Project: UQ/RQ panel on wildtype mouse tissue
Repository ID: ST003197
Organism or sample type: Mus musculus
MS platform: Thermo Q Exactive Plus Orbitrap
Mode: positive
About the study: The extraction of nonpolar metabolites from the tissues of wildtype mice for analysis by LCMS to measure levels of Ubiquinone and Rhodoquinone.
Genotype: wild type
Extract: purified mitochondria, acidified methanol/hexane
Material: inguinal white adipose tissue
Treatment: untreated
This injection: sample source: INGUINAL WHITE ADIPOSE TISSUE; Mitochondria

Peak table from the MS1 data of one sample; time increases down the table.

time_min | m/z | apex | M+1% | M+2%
0.26 | 812.511 | 1.7e4 | - | -
0.38 | 837.546 | 1.4e4 | - | -
0.38 | 605.552 | 1.6e4 | - | -
0.39 | 709.519 | 1.4e4 | - | -
0.40 | 747.167 | 2.4e4 | - | -
0.41 | 757.112 | 3.5e4 | - | -
0.41 | 713.172 | 1.6e4 | - | -
0.41 | 605.098 | 5.8e4 | 40 | 37
0.41 | 703.133 | 5.0e4 | - | -
0.41 | 684.503 | 3.1e4 | - | -
0.41 | 657.116 | 3.1e4 | 30 | -
0.41 | 995.308 | 2.5e4 | - | -
0.41 | 611.106 | 2.4e4 | - | -
0.41 | 627.083 | 1.8e4 | - | -
0.41 | 895.236 | 1.6e4 | - | -
0.41 | 733.169 | 6.1e4 | - | -
0.41 | 842.313 | 2.6e4 | - | -
0.41 | 815.244 | 2.5e4 | 42 | -
0.41 | 666.480 | 2.3e4 | - | -
0.41 | 895.225 | 1.7e4 | - | -
0.41 | 712.290 | 1.5e4 | - | -
0.41 | 936.320 | 1.4e4 | - | -
0.41 | 669.254 | 6.0e4 | 18 | -
0.41 | 684.011 | 3.1e4 | - | -
0.41 | 717.253 | 2.2e4 | - | -
0.41 | 719.180 | 1.4e4 | - | -
0.42 | 797.231 | 4.3e4 | - | -
0.42 | 913.234 | 3.2e4 | 38 | -
0.42 | 893.233 | 2.9e4 | - | -
0.42 | 666.012 | 2.7e4 | - | -
0.42 | 653.194 | 7.3e4 | - | -
0.42 | 921.204 | 3.5e4 | 40 | 94
0.42 | 931.248 | 3.0e4 | - | -
0.42 | 905.211 | 2.2e4 | - | -
0.42 | 896.216 | 1.8e4 | - | -
0.42 | 603.148 | 3.1e4 | - | -
0.42 | 633.153 | 1.8e4 | - | -
0.42 | 909.218 | 1.5e4 | - | -
0.43 | 761.144 | 3.6e4 | - | -
0.43 | 900.203 | 2.8e4 | - | -
